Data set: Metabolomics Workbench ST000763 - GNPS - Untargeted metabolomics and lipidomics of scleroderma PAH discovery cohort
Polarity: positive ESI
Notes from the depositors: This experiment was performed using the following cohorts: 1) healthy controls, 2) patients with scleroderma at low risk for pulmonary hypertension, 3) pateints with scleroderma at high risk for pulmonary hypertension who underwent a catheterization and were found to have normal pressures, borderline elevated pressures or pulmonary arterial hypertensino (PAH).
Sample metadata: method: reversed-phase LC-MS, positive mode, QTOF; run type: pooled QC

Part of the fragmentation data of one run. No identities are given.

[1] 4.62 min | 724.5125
M/Z,Intensity
101.1095,0.04
102.1282,0.35
103.0878,0.04
103.1310,0.11
104.0712,0.04
184.0716,0.09
510.1836,0.05
511.1910,0.04
566.2567,0.03
567.2571,0.04
621.3060,0.12
622.3142,0.31
623.3163,1.00
683.2318,0.58

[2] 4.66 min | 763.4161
M/Z,Intensity
142.1340,0.01
143.1175,0.13
143.1543,1.00
184.0734,0.02
621.3087,0.03
643.2891,0.03
703.2997,0.18
721.3143,0.01
722.2545,0.02

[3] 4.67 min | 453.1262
M/Z,Intensity
57.0737,0.01
128.0600,0.01
129.0105,0.01
143.0874,0.01
159.0809,0.04
175.0119,0.01
187.0320,0.03
193.0358,0.01
205.0410,0.04
223.0517,0.18
241.0641,0.04
279.1040,0.02
397.0598,0.15
453.1206,1.00

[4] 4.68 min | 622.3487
M/Z,Intensity
223.0513,0.19
224.0548,0.11
271.2054,0.10
272.2090,0.15
279.1143,0.17
280.1175,0.14
335.1768,0.13
336.1800,0.22
453.1220,0.18
454.1255,0.32
509.1841,0.43
510.1872,1.00
565.2455,0.16
566.2494,0.76

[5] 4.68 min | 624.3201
M/Z,Intensity
223.0509,0.02
224.0534,0.02
280.1180,0.02
281.1207,0.02
336.1806,0.02
337.1814,0.02
455.1284,0.03
456.1304,0.03
510.1901,0.03
511.1884,0.11
512.1932,0.18
567.2558,0.05
568.2546,0.16
624.3185,1.00

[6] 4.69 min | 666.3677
M/Z,Intensity
223.0517,0.02
271.2056,0.01
279.1135,0.02
335.1768,0.03
433.1544,0.03
453.1223,0.04
509.1853,0.13
565.2468,0.10
621.3096,1.00
666.3666,0.72

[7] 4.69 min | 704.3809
M/Z,Intensity
341.0175,0.06
343.0182,0.07
355.0699,0.09
356.0736,0.07
357.0699,0.12
371.1000,0.10
372.1004,0.08
373.0978,0.13
431.0880,0.11
447.1172,0.10
643.2950,0.10
644.2955,1.00
669.1736,0.06
704.3902,0.08

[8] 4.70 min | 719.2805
M/Z,Intensity
99.0934,0.02
184.0731,0.21
279.0078,0.01
367.1049,0.01
391.1382,0.01
463.3304,0.01
603.2043,0.01
659.2579,0.02
677.2795,0.01
701.5410,0.01
701.5686,0.02
719.2783,1.00

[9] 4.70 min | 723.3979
M/Z,Intensity
100.1128,0.05
101.1124,0.04
102.1285,0.35
103.0865,0.03
103.1312,0.07
184.0728,0.02
335.1776,0.02
454.1290,0.02
509.1832,0.04
510.1899,0.08
566.2565,0.04
621.3118,0.20
622.3148,1.00
624.3138,0.04

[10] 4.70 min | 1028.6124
M/Z,Intensity
279.1100,0.01
335.1761,0.02
391.2834,0.03
509.1772,0.05
565.2451,0.09
621.3098,1.00
638.3369,0.41
1028.6194,0.13

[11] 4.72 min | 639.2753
M/Z,Intensity
223.0527,0.04
272.2102,0.03
279.1158,0.04
280.1190,0.03
335.1785,0.05
336.1819,0.06
453.1240,0.04
454.1272,0.07
509.1872,0.13
510.1900,0.26
565.2498,0.06
566.2527,0.29
621.3121,0.06
622.3138,1.00

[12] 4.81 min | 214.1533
M/Z,Intensity
84.0778,0.04
85.0376,0.14
113.0355,0.35
113.9545,0.04
127.0391,0.03
127.0846,0.34
130.0748,0.03
154.9772,0.03
155.0799,0.33
172.1474,0.04
172.9871,0.19
197.0966,0.09
197.1280,1.00
214.1549,0.65

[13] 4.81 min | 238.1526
M/Z,Intensity
84.0821,0.19
98.9790,0.07
109.0367,0.06
112.0511,0.09
125.1052,0.15
137.0349,0.17
154.0612,0.04
154.0976,0.10
164.0713,0.04
169.0972,0.04
179.0806,0.11
196.1097,0.19
196.1432,0.28
238.1556,1.00

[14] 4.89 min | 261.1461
M/Z,Intensity
98.9772,1.00
99.9763,0.31
140.0006,0.52
140.9652,0.13
141.0039,0.32
141.0389,0.13
158.9950,0.45
159.0302,0.53
159.9965,0.25
160.0335,0.21
201.0231,0.18
201.0555,0.24
244.1231,0.13
244.2069,0.13

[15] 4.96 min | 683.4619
M/Z,Intensity
59.0623,0.05
510.2014,0.06
511.1869,0.04
511.2018,0.04
559.8083,0.02
567.2593,0.09
610.2775,0.02
621.2573,0.03
622.3131,0.03
623.3191,0.61
623.4313,0.16
638.3259,0.05
666.3449,0.06
683.4668,1.00

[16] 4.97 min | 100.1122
M/Z,Intensity
53.0419,0.04
55.0582,1.00
83.0882,0.70
100.1150,0.59

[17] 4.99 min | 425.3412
M/Z,Intensity
88.1149,0.02
100.1160,0.02
133.0844,0.01
239.1533,0.09
240.1476,0.02
240.1588,0.02
255.1292,0.02
326.2886,0.06
338.1659,0.03
365.1801,0.01
365.2799,0.01
365.3109,0.06
408.3378,0.03
425.3428,1.00

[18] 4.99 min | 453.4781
M/Z,Intensity
88.0761,0.02
88.1125,0.24
100.1134,0.87
101.1191,0.05
102.0908,0.02
133.0828,0.06
198.1957,0.10
210.1395,0.17
240.1597,0.24
354.3720,1.00
354.4026,0.13
393.2899,0.36
435.3371,0.14
436.3684,0.18

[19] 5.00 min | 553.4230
M/Z,Intensity
59.0626,1.00
59.0764,0.13
88.1105,0.05
100.1094,0.25
205.1607,0.32
251.2373,0.09
279.2362,0.28
311.1717,0.29
433.2458,0.23
480.2732,0.12
499.4432,0.12
517.4622,0.38
536.3359,0.57
536.3724,0.13

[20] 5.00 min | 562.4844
M/Z,Intensity
55.0548,0.02
88.1091,0.01
88.1149,0.05
88.1218,0.04
100.1140,0.46
484.3182,0.04
502.3067,0.03
502.3428,0.09
544.4783,0.11
562.4870,1.00

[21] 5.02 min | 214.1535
M/Z,Intensity
81.0686,0.03
84.0877,0.03
101.1050,0.03
112.9676,0.08
113.0377,0.38
127.0844,0.27
127.0996,0.04
155.0811,0.39
172.1441,0.04
172.9903,0.06
196.0656,0.13
197.1296,1.00
214.1525,0.76

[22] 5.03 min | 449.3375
M/Z,Intensity
59.0628,0.56
100.1117,0.01
175.0979,0.01
297.2773,0.02
298.2808,0.05
350.3358,0.14
366.1966,0.02
390.1676,0.01
431.3593,0.02
449.3377,1.00

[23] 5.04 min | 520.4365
M/Z,Intensity
88.0788,0.35
88.1133,1.00
100.1125,0.11
101.1171,0.04
184.0733,0.05
377.0955,0.10
377.1744,0.05
386.2938,0.05
421.2657,0.16
433.1639,0.12
460.3228,0.03
485.3815,0.14
503.3089,0.31
503.3484,0.04

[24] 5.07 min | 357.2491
M/Z,Intensity
88.1143,0.02
118.9200,0.04
135.1167,0.02
136.9297,0.02
162.9457,0.39
222.0190,0.12
236.2364,0.09
246.2245,0.02
252.1560,0.02
264.2664,0.05
340.1890,0.04
340.3615,0.04
348.2431,0.28
357.2483,1.00

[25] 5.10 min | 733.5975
M/Z,Intensity
184.0728,0.28
657.5306,0.01
675.5422,1.00
733.5935,0.18

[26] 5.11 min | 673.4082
M/Z,Intensity
120.0899,0.12
184.0661,0.30
184.0741,1.00
578.0765,0.40
655.5068,0.29

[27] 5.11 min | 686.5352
M/Z,Intensity
86.0939,0.01
184.0732,0.39
280.2608,0.01
431.0932,0.01
474.4688,0.04
514.4602,0.25
587.4531,0.01
638.4514,0.36
644.3058,0.03
656.9827,0.05
669.4158,0.02
675.5428,1.00
676.5446,0.02
686.5319,0.48

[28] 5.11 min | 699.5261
M/Z,Intensity
184.0719,0.02
514.4561,0.02
515.4625,0.05
516.4646,0.13
601.5123,0.01
639.4534,0.05
640.4586,0.26
697.2968,0.01
699.5328,1.00

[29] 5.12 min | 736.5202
M/Z,Intensity
184.0736,0.45
185.0764,0.15
514.4579,0.22
617.1877,0.21
618.1879,0.21
676.2418,0.12
677.5459,0.26
678.5107,0.23
678.5476,1.00
697.5231,0.44
698.5312,0.31
699.5361,0.14
705.5048,0.65
706.5052,0.14

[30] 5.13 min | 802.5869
M/Z,Intensity
100.1111,0.02
182.1658,0.02
184.0730,0.26
219.1765,0.03
220.1777,0.02
682.5624,0.03
697.5196,0.03
744.5790,0.02
756.5597,0.02
784.5859,1.00
